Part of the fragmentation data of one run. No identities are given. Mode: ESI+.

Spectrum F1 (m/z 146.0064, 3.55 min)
70.053 / 278; 76.996 / 218; 77.988 / 245; 86.004 / 217; 86.993 / 648; 90.947 / 219; 95.009 / 1000; 99.969 / 252; 107.992 / 285; 115.977 / 243.

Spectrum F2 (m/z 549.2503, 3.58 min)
79.019 / 235; 95.049 / 733; 375.194 / 252; 393.205 / 253; 403.195 / 226; 421.203 / 326; 435.222 / 255; 439.214 / 205; 453.228 / 586; 471.239 / 1000.

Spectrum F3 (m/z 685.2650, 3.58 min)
79.018 / 178; 105.034 / 1000; 371.163 / 167; 375.162 / 232; 431.188 / 250; 449.192 / 255; 467.215 / 237; 485.220 / 180; 589.247 / 221; 609.284 / 176.

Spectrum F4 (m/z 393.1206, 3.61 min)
98.976 / 849; 116.990 / 390; 176.991 / 330; 195.002 / 342; 197.011 / 1000; 215.025 / 826; 223.064 / 413; 257.017 / 417; 275.028 / 497; 315.128 / 394.

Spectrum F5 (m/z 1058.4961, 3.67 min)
95.048 / 972; 435.216 / 500; 439.214 / 458; 453.227 / 929; 469.223 / 593; 471.239 / 688; 511.231 / 438; 529.248 / 1000; 530.254 / 394; 589.250 / 669.

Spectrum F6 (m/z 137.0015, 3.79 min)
71.010 / 75; 77.986 / 142; 86.001 / 190; 86.991 / 937; 87.995 / 90; 95.009 / 1000; 95.998 / 566; 104.014 / 352; 107.007 / 78; 116.007 / 245.

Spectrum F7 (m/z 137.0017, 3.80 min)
76.994 / 131; 77.984 / 74; 86.002 / 175; 86.992 / 861; 94.990 / 175; 95.009 / 901; 95.999 / 1000; 104.015 / 358; 116.005 / 88; 125.009 / 143.

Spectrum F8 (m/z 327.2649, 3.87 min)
71.055 / 278; 95.084 / 228; 128.072 / 744; 137.927 / 199; 155.892 / 156; 188.925 / 152; 200.198 / 359; 226.217 / 602; 240.230 / 1000; 327.268 / 146.

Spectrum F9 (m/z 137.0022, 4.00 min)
76.996 / 245; 77.989 / 740; 86.992 / 1000; 88.001 / 104; 95.009 / 761; 95.999 / 826; 97.010 / 97; 102.954 / 118; 104.016 / 385; 116.005 / 218.

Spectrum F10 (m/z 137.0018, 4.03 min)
76.997 / 128; 77.990 / 226; 86.005 / 395; 86.993 / 608; 87.998 / 125; 95.008 / 1000; 95.997 / 584; 97.006 / 91; 104.011 / 335; 127.005 / 91.

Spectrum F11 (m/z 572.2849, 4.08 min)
108.044 / 1000; 126.055 / 338; 145.101 / 129; 157.099 / 141; 323.202 / 160; 341.212 / 166; 351.196 / 166; 369.207 / 129; 387.219 / 163; 512.263 / 201.

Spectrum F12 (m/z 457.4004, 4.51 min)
110.061 / 80; 128.071 / 57; 146.083 / 59; 240.195 / 114; 240.233 / 1000; 241.235 / 156; 275.236 / 41; 345.270 / 147; 457.403 / 766.

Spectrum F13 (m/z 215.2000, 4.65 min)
95.084 / 139; 102.969 / 189; 103.078 / 248; 136.924 / 226; 143.085 / 112; 144.040 / 117; 145.123 / 213; 148.922 / 152; 163.146 / 84; 215.198 / 1000.

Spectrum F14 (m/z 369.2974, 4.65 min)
155.085 / 12; 163.104 / 16; 187.089 / 16; 202.873 / 12; 204.896 / 16; 219.989 / 17; 224.938 / 16; 299.743 / 33; 309.995 / 14; 369.297 / 1000.

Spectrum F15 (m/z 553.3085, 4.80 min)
79.023 / 93; 225.043 / 90; 251.048 / 1000; 252.047 / 81; 307.110 / 528; 363.170 / 954; 364.179 / 168; 419.236 / 794; 420.241 / 154; 475.300 / 335.

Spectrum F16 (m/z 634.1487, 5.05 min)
91.058 / 9; 92.064 / 9; 168.062 / 11; 201.038 / 9; 225.043 / 9; 332.153 / 11; 423.300 / 10; 519.853 / 9; 605.512 / 15; 634.154 / 1000.

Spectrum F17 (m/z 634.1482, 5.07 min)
92.061 / 24; 137.084 / 21; 353.256 / 25; 358.075 / 25; 448.684 / 25; 467.373 / 24; 497.452 / 23; 501.184 / 25; 522.101 / 24; 634.153 / 1000.

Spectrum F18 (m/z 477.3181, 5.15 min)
135.047 / 7; 171.066 / 9; 222.115 / 10; 233.079 / 7; 365.134 / 9; 365.194 / 108; 366.202 / 22; 386.776 / 11; 419.243 / 8; 477.319 / 1000.

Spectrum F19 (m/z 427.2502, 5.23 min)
180.980 / 270; 194.992 / 293; 197.014 / 875; 198.991 / 305; 213.008 / 860; 214.983 / 338; 217.003 / 341; 229.001 / 692; 247.013 / 831; 427.253 / 1000.

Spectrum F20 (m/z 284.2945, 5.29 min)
110.959 / 405; 116.959 / 380; 154.964 / 583; 162.069 / 487; 220.873 / 1000; 228.908 / 836; 233.905 / 797; 238.875 / 597; 256.891 / 414; 261.894 / 386.

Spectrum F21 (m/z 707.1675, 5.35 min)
225.048 / 7; 226.041 / 7; 287.004 / 9; 299.061 / 7; 300.068 / 6; 301.056 / 12; 358.074 / 12; 361.040 / 12; 373.100 / 9; 707.172 / 1000.

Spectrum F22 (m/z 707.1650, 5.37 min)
164.093 / 572; 227.047 / 692; 242.858 / 460; 248.100 / 510; 301.034 / 465; 301.059 / 744; 357.074 / 560; 371.158 / 1000; 432.082 / 490; 447.110 / 544.

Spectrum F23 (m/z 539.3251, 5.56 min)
282.293 / 60; 283.284 / 41; 371.158 / 61; 441.216 / 142; 442.233 / 48; 497.280 / 1000; 498.283 / 180; 499.279 / 255; 539.327 / 600.

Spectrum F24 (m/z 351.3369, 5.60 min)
71.074 / 93; 105.069 / 87; 133.974 / 90; 134.994 / 107; 177.980 / 77; 210.892 / 171; 273.186 / 116; 296.322 / 104; 304.990 / 85; 351.334 / 1000.

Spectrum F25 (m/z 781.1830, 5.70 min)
158.970 / 29; 170.036 / 31; 287.007 / 56; 301.056 / 57; 358.071 / 44; 373.102 / 39; 374.056 / 33; 431.089 / 39; 779.536 / 48; 781.193 / 1000.

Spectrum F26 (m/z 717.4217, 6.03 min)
137.096 / 46; 151.112 / 148; 193.161 / 116; 441.220 / 138; 497.281 / 1000; 498.284 / 208; 499.295 / 57; 717.430 / 539.

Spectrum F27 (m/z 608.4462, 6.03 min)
90.978 / 39; 236.161 / 906; 237.162 / 135; 240.157 / 82; 294.166 / 53; 406.291 / 215; 408.308 / 92; 608.451 / 1000.

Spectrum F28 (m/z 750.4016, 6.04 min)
693.353 / 134; 694.352 / 51; 709.386 / 1000; 710.386 / 355; 711.383 / 325.

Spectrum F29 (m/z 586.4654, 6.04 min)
100.041 / 185; 160.061 / 323; 200.161 / 205; 214.199 / 144; 248.219 / 155; 272.173 / 192; 290.201 / 179; 302.205 / 253; 414.329 / 268; 586.473 / 1000.

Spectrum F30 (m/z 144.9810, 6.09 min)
98.956 / 111; 121.966 / 1000; 131.961 / 219.

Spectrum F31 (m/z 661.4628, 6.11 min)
217.063 / 14; 437.206 / 50; 438.219 / 58; 439.220 / 11; 459.206 / 14; 549.342 / 117; 550.345 / 26; 551.343 / 18; 601.476 / 12; 661.468 / 1000.

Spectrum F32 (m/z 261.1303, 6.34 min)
91.050 / 62; 92.947 / 93; 116.971 / 66; 161.083 / 65; 170.996 / 166; 172.983 / 71; 194.012 / 166; 210.892 / 65; 220.867 / 63; 261.132 / 1000.

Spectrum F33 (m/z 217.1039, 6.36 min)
96.895 / 85; 104.059 / 155; 118.968 / 140; 157.967 / 50; 217.105 / 1000.

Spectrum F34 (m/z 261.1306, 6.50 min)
79.019 / 103; 103.054 / 86; 105.067 / 53; 133.101 / 45; 146.070 / 51; 147.079 / 69; 179.127 / 42; 194.012 / 109; 210.891 / 51; 261.129 / 1000.

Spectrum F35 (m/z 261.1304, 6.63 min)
128.072 / 109; 131.075 / 67; 147.078 / 92; 166.966 / 107; 170.994 / 102; 174.063 / 87; 189.008 / 72; 194.012 / 142; 228.895 / 71; 261.132 / 1000.

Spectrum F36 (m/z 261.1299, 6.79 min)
91.050 / 72; 128.063 / 47; 152.951 / 51; 176.004 / 80; 180.965 / 72; 192.958 / 53; 214.952 / 65; 228.895 / 55; 250.290 / 76; 261.132 / 1000.

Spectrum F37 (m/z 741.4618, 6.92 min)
327.079 / 166; 383.141 / 281; 439.202 / 554; 495.267 / 964; 496.266 / 214; 551.328 / 460; 607.393 / 556; 608.400 / 182; 663.455 / 1000; 664.458 / 347.

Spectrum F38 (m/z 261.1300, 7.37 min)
95.050 / 88; 161.095 / 66; 162.980 / 66; 170.960 / 62; 170.991 / 95; 172.955 / 97; 176.005 / 71; 194.010 / 122; 233.898 / 77; 261.131 / 1000.

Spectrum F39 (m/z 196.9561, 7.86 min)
84.961 / 133; 90.946 / 120; 101.951 / 183; 106.909 / 152; 119.961 / 279; 134.956 / 1000; 138.950 / 155; 146.973 / 110; 152.969 / 106; 155.171 / 140.

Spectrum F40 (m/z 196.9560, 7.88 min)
90.943 / 137; 111.936 / 140; 119.960 / 138; 134.957 / 1000; 140.983 / 97; 150.949 / 215; 151.926 / 101; 152.969 / 411; 156.989 / 118; 168.993 / 104.

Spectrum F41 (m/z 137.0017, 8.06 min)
71.006 / 53; 77.986 / 354; 86.004 / 355; 86.992 / 722; 87.996 / 61; 95.009 / 1000; 95.998 / 619; 97.004 / 110; 104.014 / 537; 116.004 / 235.

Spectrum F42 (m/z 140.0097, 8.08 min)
78.994 / 445; 88.983 / 81; 95.007 / 73; 97.006 / 1000; 99.004 / 910; 104.966 / 98; 115.002 / 112; 124.966 / 411; 125.972 / 227; 127.952 / 271.

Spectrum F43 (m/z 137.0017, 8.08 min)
77.986 / 248; 86.003 / 161; 86.993 / 1000; 87.998 / 130; 95.009 / 932; 95.998 / 873; 97.003 / 106; 99.002 / 151; 104.014 / 568; 116.005 / 237.

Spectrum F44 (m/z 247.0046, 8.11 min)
125.001 / 363; 140.996 / 368; 143.012 / 663; 143.983 / 345; 153.894 / 357; 159.007 / 1000; 168.993 / 318; 171.905 / 438; 186.927 / 504; 187.000 / 905.

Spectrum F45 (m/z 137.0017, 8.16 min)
76.997 / 101; 77.988 / 464; 86.001 / 358; 86.992 / 858; 87.999 / 110; 95.009 / 1000; 95.999 / 678; 97.008 / 158; 104.014 / 811; 116.006 / 373.

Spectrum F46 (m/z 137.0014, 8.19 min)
76.996 / 102; 77.988 / 296; 86.004 / 229; 86.993 / 885; 87.998 / 76; 95.009 / 1000; 95.999 / 426; 104.013 / 382; 116.005 / 118; 125.010 / 108.

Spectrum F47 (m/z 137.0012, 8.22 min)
76.997 / 95; 77.987 / 277; 80.011 / 55; 86.000 / 226; 86.993 / 529; 87.926 / 143; 95.009 / 1000; 95.999 / 954; 99.004 / 56; 104.015 / 286.

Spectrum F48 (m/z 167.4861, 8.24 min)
72.936 / 172; 90.948 / 280; 100.001 / 406; 101.999 / 468; 108.017 / 318; 109.005 / 268; 134.920 / 345; 134.956 / 1000; 152.933 / 182; 152.967 / 289.

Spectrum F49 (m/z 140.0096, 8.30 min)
78.996 / 1000; 80.968 / 224; 95.999 / 164; 97.008 / 864; 99.002 / 483; 106.953 / 201; 109.011 / 189; 110.005 / 217; 115.016 / 160; 124.964 / 460.

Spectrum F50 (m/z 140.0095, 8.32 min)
90.976 / 262; 93.976 / 159; 97.007 / 740; 99.005 / 1000; 106.954 / 213; 107.003 / 290; 107.946 / 240; 109.013 / 189; 124.964 / 317; 125.970 / 215.

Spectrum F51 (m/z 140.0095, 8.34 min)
78.997 / 351; 80.990 / 361; 88.994 / 191; 97.006 / 762; 99.003 / 1000; 110.010 / 111; 117.008 / 148; 122.969 / 119; 125.004 / 268; 125.959 / 103.

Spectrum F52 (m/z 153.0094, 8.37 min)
78.997 / 233; 90.945 / 127; 97.007 / 1000; 101.013 / 263; 104.996 / 170; 108.987 / 104; 110.020 / 187; 118.015 / 99; 140.981 / 298; 141.015 / 183.

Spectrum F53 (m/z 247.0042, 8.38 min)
125.001 / 251; 140.997 / 225; 143.013 / 475; 153.895 / 247; 159.008 / 1000; 168.919 / 124; 168.991 / 377; 171.906 / 225; 186.929 / 293; 187.003 / 431.

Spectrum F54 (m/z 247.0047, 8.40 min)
125.000 / 426; 140.995 / 293; 143.011 / 571; 143.982 / 259; 159.008 / 1000; 168.919 / 167; 168.992 / 414; 171.904 / 228; 186.928 / 442; 187.002 / 638.

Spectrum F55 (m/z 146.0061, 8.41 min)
71.930 / 541; 72.937 / 266; 86.005 / 718; 95.010 / 766; 95.995 / 1000; 100.945 / 288; 104.016 / 975; 108.957 / 417; 116.907 / 425; 134.917 / 833.

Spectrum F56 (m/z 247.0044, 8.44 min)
125.001 / 195; 143.012 / 392; 143.984 / 364; 153.896 / 237; 159.006 / 1000; 168.992 / 194; 171.903 / 255; 186.927 / 307; 187.001 / 540; 189.914 / 189.

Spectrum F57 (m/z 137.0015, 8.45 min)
77.001 / 134; 77.986 / 482; 86.005 / 199; 86.992 / 1000; 95.010 / 842; 95.978 / 115; 95.999 / 418; 97.005 / 191; 104.013 / 421; 125.011 / 118.

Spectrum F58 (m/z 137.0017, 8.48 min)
77.988 / 469; 86.003 / 521; 86.993 / 642; 95.009 / 892; 95.998 / 1000; 97.002 / 144; 102.953 / 158; 104.014 / 663; 116.007 / 280; 125.014 / 115.

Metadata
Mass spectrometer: Maxis II HD Bruker q-TOF
Preparation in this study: Pooled natural product standards from 96-well plates; single LC method for both polarities; Maxis II HD Bruker q-TOF, positive ESI, data-dependent MS/MS.
Sample: run type: standard
Title: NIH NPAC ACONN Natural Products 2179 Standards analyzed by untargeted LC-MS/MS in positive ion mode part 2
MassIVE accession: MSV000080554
